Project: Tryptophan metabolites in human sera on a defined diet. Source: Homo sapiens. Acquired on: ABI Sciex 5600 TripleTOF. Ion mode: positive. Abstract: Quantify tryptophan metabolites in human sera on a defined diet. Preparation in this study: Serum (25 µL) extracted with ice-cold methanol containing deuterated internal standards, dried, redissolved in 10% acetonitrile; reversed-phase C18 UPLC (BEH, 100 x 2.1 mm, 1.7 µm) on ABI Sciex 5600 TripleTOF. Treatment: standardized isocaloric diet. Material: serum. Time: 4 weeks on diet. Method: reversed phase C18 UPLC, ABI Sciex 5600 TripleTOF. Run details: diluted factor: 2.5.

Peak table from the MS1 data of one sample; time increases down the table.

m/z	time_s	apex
223.087	25	9.5e1
206.043	25	9.1e1
116.938	25	8.6e1
140.974	25	7.5e1
199.128	25	7.5e1
192.968	25	6.6e1
148.949	25	5.2e1
207.196	25	4.6e1
109.086	25	4.4e1
258.912	28	1.6e2
166.103	28	5.7e1
156.117	28	5.7e1
99.089	28	5.3e1
215.994	28	4.8e1
85.947	28	4.5e1
242.282	28	4.2e1
176.110	28	3.2e1
149.038	30	2.6e2
234.007	30	2.1e2
327.114	30	1.3e2
125.108	30	1.2e2
195.968	30	9.8e1
102.099	30	9.7e1
108.053	30	6.4e1
241.140	30	5.4e1
145.062	32	2.2e2
381.324	32	1.8e2
297.289	32	1.3e2
372.143	32	1.2e2
231.200	32	1.2e2
313.178	32	1.2e2
193.142	32	1.1e2
171.097	32	1.1e2
223.932	32	9.9e1
85.108	32	9.8e1
158.097	32	9.4e1
168.083	32	8.8e1
392.335	32	8.4e1
165.079	32	8.2e1
181.951	32	7.8e1
144.079	32	7.5e1
277.248	32	7.1e1
219.920	32	5.4e1
179.125	32	5.3e1
243.913	32	5.1e1
189.976	32	4.4e1
365.327	32	3.8e1
141.005	35	1.1e2
56.968	37	2.8e2
247.920	37	1.9e2
82.020	39	7.0e2
84.966	39	6.5e2
112.016	39	6.4e2
111.019	39	6.1e2
68.987	39	2.7e2
67.026	39	2.5e2
125.997	39	1.4e2
86.999	39	1.3e2
62.028	39	1.2e2
184.904	39	8.5e1
257.276	39	6.0e1
274.973	42	3.7e2
275.923	42	2.5e2
309.200	42	2.5e2
225.939	42	1.7e2
146.179	42	8.7e1
207.160	42	5.2e1
225.150	42	4.8e1
110.080	44	4.9e2
335.164	44	4.8e2
169.111	44	3.7e2
176.139	44	3.7e2
84.087	44	3.6e2
214.079	44	2.5e2
233.122	44	1.2e2
337.057	44	9.8e1
440.921	44	6.0e1
209.100	44	5.9e1
215.148	44	5.7e1
256.991	44	5.5e1
223.123	44	4.8e1
413.315	46	4.8e2
313.071	46	4.6e2
350.073	46	1.9e2
299.235	46	1.1e2
213.096	46	6.3e1
496.943	46	5.7e1
395.086	48	3.4e2
183.129	48	8.9e1
282.075	48	8.1e1
463.082	51	6.9e2
380.945	51	6.0e2
449.066	51	3.6e2
235.082	51	3.1e2
341.107	51	1.9e2
497.375	51	1.7e2
343.064	51	1.6e2
296.977	51	1.2e2
477.098	51	1.1e2
197.121	53	6.2e2
160.984	53	2.4e2
176.954	53	1.6e2
190.932	53	1.0e2
92.987	53	7.2e1
396.090	55	9.5e1
219.050	58	5.1e2
291.151	58	4.8e2
182.097	58	2.7e2
124.097	58	9.6e1
332.180	58	5.2e1
145.063	60	4.2e2
138.065	60	4.0e2
324.052	60	2.8e2
260.178	60	1.2e2
168.080	60	5.9e1
370.116	62	6.6e2
53.016	62	2.9e2
188.076	62	9.1e1
69.038	65	2.6e2
99.052	65	1.4e2
96.968	67	5.9e2
158.976	67	5.2e2
130.977	67	5.1e2
112.966	67	2.8e2
159.042	67	2.6e2
117.944	67	2.0e2
215.994	67	1.8e2
129.066	67	1.4e2
197.981	67	1.3e2
341.136	67	1.1e2
173.979	67	1.1e2
56.052	69	7.8e2
156.091	69	4.9e2
371.145	69	1.7e2
113.972	69	1.1e2
194.137	69	1.0e2
271.292	69	8.3e1
295.092	69	7.4e1
172.112	69	6.2e1
278.152	71	3.6e2
281.078	71	8.2e1
326.161	74	6.3e2
91.061	74	5.6e2
283.070	74	2.1e2
113.044	76	4.8e2
391.329	76	2.4e2
465.500	76	2.3e2
232.010	76	2.1e2
144.079	76	1.7e2
279.124	76	1.5e2
114.064	76	1.5e2
131.702	76	1.4e2
371.356	76	1.4e2
219.989	76	1.3e2
171.096	76	1.2e2
223.088	76	9.0e1
367.341	76	8.6e1
383.338	76	7.3e1
149.074	76	6.4e1
372.142	78	6.8e1
140.999	78	5.9e1
113.117	78	5.0e1
292.019	81	6.0e2
186.077	81	5.4e2
84.050	81	4.3e2
98.992	81	1.9e2
120.091	81	1.1e2
121.112	81	4.0e1
154.099	83	1.9e2
146.094	83	1.8e2
256.993	83	1.5e2
258.992	83	1.2e2
163.126	85	5.9e1
125.108	85	2.9e1
231.108	92	3.1e2
116.081	94	2.0e2
111.016	94	1.9e2
281.953	94	4.1e1
69.001	94	2.9e1
236.200	97	9.9e1
156.118	97	8.9e1
143.119	97	8.5e1
147.094	97	3.8e1
369.357	97	3.6e1
171.097	99	8.6e1
168.117	99	4.6e1
69.038	99	3.4e1
76.044	99	2.7e1
294.187	101	7.6e2
169.113	101	3.8e2
136.052	101	3.3e2
154.064	101	2.3e2
220.203	101	1.9e2
84.965	101	1.9e2
335.167	101	1.8e2
185.110	101	1.4e2
87.051	101	1.3e2
165.108	101	1.2e2
217.129	101	1.1e2
179.124	101	1.0e2
209.137	101	9.4e1
180.086	101	8.7e1
148.089	101	7.1e1
107.094	101	6.7e1
130.133	101	5.9e1
158.169	101	4.9e1
205.106	104	2.1e2
132.077	104	1.3e2
85.107	104	1.1e2
90.062	104	7.0e1
108.053	104	6.9e1
163.093	104	6.3e1
184.115	104	5.3e1
100.120	104	3.8e1
119.097	104	3.4e1
353.357	106	6.7e2
351.347	106	4.2e2
149.037	106	3.5e2
225.281	106	3.5e2
341.133	106	3.3e2
371.143	106	3.3e2
369.393	106	2.5e2
220.134	106	2.4e2
277.249	106	2.2e2
241.278	106	1.8e2
143.092	106	1.8e2
69.049	106	1.5e2
367.344	106	1.4e2
127.158	106	1.4e2
155.121	106	1.3e2
102.060	106	1.2e2
355.110	106	1.2e2
174.129	106	1.1e2
101.069	106	1.1e2
168.082	106	1.1e2
135.129	106	1.1e2
355.150	106	9.3e1
105.080	106	8.5e1
159.129	106	8.3e1
94.072	106	8.0e1
255.258	106	7.9e1
99.987	106	6.6e1
125.035	106	5.5e1
142.136	106	3.9e1
139.051	106	3.9e1
109.912	106	3.5e1
128.081	108	7.5e2
155.096	108	6.0e2
109.085	108	3.6e2
100.083	113	1.5e2
141.082	113	5.3e1
184.079	115	1.3e2
271.119	115	9.2e1
221.140	115	8.5e1
223.087	115	7.7e1
327.116	115	7.2e1
115.085	115	4.0e1
148.946	117	4.0e2
367.193	117	3.1e2
131.942	117	3.0e2
205.108	117	2.4e2
219.197	117	2.2e2
150.944	117	1.9e2
135.938	117	1.5e2
234.115	117	1.4e2
168.079	117	1.2e2
239.265	117	1.1e2
107.914	117	1.1e2
148.109	117	9.6e1
218.129	117	9.3e1
122.108	117	7.0e1
125.108	117	4.7e1
200.148	117	4.2e1
162.074	120	4.9e2
133.941	120	3.7e2
465.501	120	2.6e2
145.046	120	2.4e2
271.294	120	1.7e2
141.177	120	1.4e2
193.141	120	1.1e2
170.097	120	1.1e2
169.212	120	1.0e2
253.208	120	9.8e1
127.159	120	9.8e1
175.133	120	9.4e1
171.163	120	8.5e1
153.105	120	7.3e1
123.093	120	6.2e1
146.948	120	6.1e1
105.043	120	4.8e1
90.910	120	4.6e1
60.048	122	1.7e2
59.052	122	1.7e2
146.072	122	8.0e1
174.072	122	7.3e1
209.114	124	8.3e2
192.085	124	7.6e2
129.081	124	7.5e2
225.282	124	7.1e2
353.360	124	6.2e2
341.133	124	4.0e2
173.095	124	3.9e2
123.065	124	3.3e2
241.278	124	3.3e2
391.328	124	3.3e2
371.146	124	2.7e2
384.348	124	2.6e2
149.106	124	2.5e2
127.050	124	2.5e2
381.324	124	2.5e2
313.179	124	2.4e2
94.072	124	2.1e2
200.093	124	2.1e2
180.120	124	2.1e2
144.079	124	2.0e2
110.069	124	1.9e2
141.004	124	1.8e2
171.095	124	1.7e2
143.047	124	1.7e2
195.139	124	1.7e2
215.040	124	1.7e2
155.195	124	1.7e2
385.352	124	1.6e2
126.981	124	1.6e2
113.142	124	1.5e2
147.127	124	1.5e2
383.338	124	1.5e2
158.096	124	1.5e2
102.022	124	1.4e2
208.967	124	1.4e2
150.034	124	1.3e2
372.148	124	1.3e2
121.038	124	1.3e2
167.092	124	1.2e2
281.085	124	1.2e2
88.082	124	1.2e2
141.107	124	1.1e2
85.107	124	1.1e2
202.129	124	1.1e2
219.128	124	1.0e2
121.110	124	1.0e2
99.124	124	9.8e1
122.105	124	9.6e1
108.053	124	9.4e1
150.067	124	9.1e1
100.940	124	8.3e1
124.051	124	7.9e1
137.935	124	7.8e1
104.079	124	7.6e1
139.053	124	7.5e1
197.113	124	6.2e1
235.120	124	6.1e1
291.986	124	6.0e1
111.127	124	5.8e1
109.073	124	5.8e1
81.039	124	5.7e1
189.976	124	5.4e1
117.067	124	5.1e1
209.964	124	4.6e1
150.090	124	4.3e1
113.973	127	4.1e2
160.112	127	3.5e2
203.073	127	3.4e2
192.052	127	3.1e2
146.040	127	2.9e2
85.034	127	1.4e2
112.085	127	1.3e2
199.126	127	8.9e1
172.114	127	7.8e1
101.032	127	6.2e1
112.048	127	4.6e1
111.089	127	3.8e1
140.106	129	4.4e2
152.085	129	3.3e2
234.043	129	3.2e2
155.017	129	2.2e2
167.932	129	1.7e2
190.010	129	1.2e2
151.125	129	1.1e2
135.057	129	1.0e2
239.112	129	9.2e1
167.051	129	7.7e1
79.060	131	4.6e2
91.061	131	3.9e2
203.994	131	1.8e2
118.075	131	1.2e2
217.130	131	1.2e2
169.113	131	1.0e2
349.326	131	4.5e1
56.015	131	2.8e1
170.135	134	7.0e1
173.976	136	7.7e1
126.102	136	7.6e1
87.051	138	1.4e2
113.070	138	1.1e2
169.064	138	9.5e1
141.066	138	9.0e1
153.143	138	8.7e1
172.150	138	6.6e1
157.112	138	5.0e1
